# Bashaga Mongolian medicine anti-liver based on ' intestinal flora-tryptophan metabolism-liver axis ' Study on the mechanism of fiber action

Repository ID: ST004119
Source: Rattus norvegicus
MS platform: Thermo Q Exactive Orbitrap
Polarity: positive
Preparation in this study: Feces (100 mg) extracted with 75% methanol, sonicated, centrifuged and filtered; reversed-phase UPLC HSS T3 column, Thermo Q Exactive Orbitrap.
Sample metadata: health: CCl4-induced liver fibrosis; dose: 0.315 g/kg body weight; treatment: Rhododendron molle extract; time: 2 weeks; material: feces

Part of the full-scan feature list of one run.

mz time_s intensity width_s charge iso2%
171.1167 338 7.6e5 11 - -
515.3340 338 7.3e5 26 - -
327.2681 338 7.2e5 8 - -
473.2884 338 7.1e5 19 - -
525.3184 338 7.0e5 9 - -
257.1896 338 7.0e5 11 - -
255.2105 338 6.9e5 17 - -
473.3621 338 6.5e5 11 - -
357.3341 338 6.4e5 11 - -
531.3289 338 5.8e5 17 - -
445.2940 338 5.5e5 19 - -
415.2834 338 5.2e5 15 - -
519.3654 338 5.2e5 17 - -
215.1429 338 5.0e5 8 - -
132.0808 338 3.3e5 15 - -
483.2718 338 2.7e5 19 - -
117.0701 338 2.6e5 30 - -
319.1893 338 2.1e5 15 - -
121.1013 340 2.5e6 8 - -
159.1168 340 2.4e6 11 - -
804.5641 340 2.2e6 6 2 -
488.2457 340 2.0e6 8 - -
107.0859 340 2.0e6 8 - -
301.2155 340 1.9e6 11 1 -
608.4203 340 1.7e6 8 2 -
490.2461 340 1.7e6 8 - -
487.3037 340 1.7e6 19 1 -
187.1480 340 1.6e6 11 - -
167.1066 340 1.6e6 8 - -
169.1222 340 1.5e6 8 - -
297.2570 340 1.5e6 8 - -
398.3054 340 1.5e6 8 - -
229.1585 340 1.4e6 8 - -
193.1223 340 1.4e6 8 - -
249.1846 340 1.4e6 19 - -
167.0128 340 1.4e6 28 - -
185.1324 340 1.3e6 11 - -
499.3034 340 1.3e6 28 - -
145.1012 340 1.3e6 13 - -
163.1116 340 1.2e6 11 - -
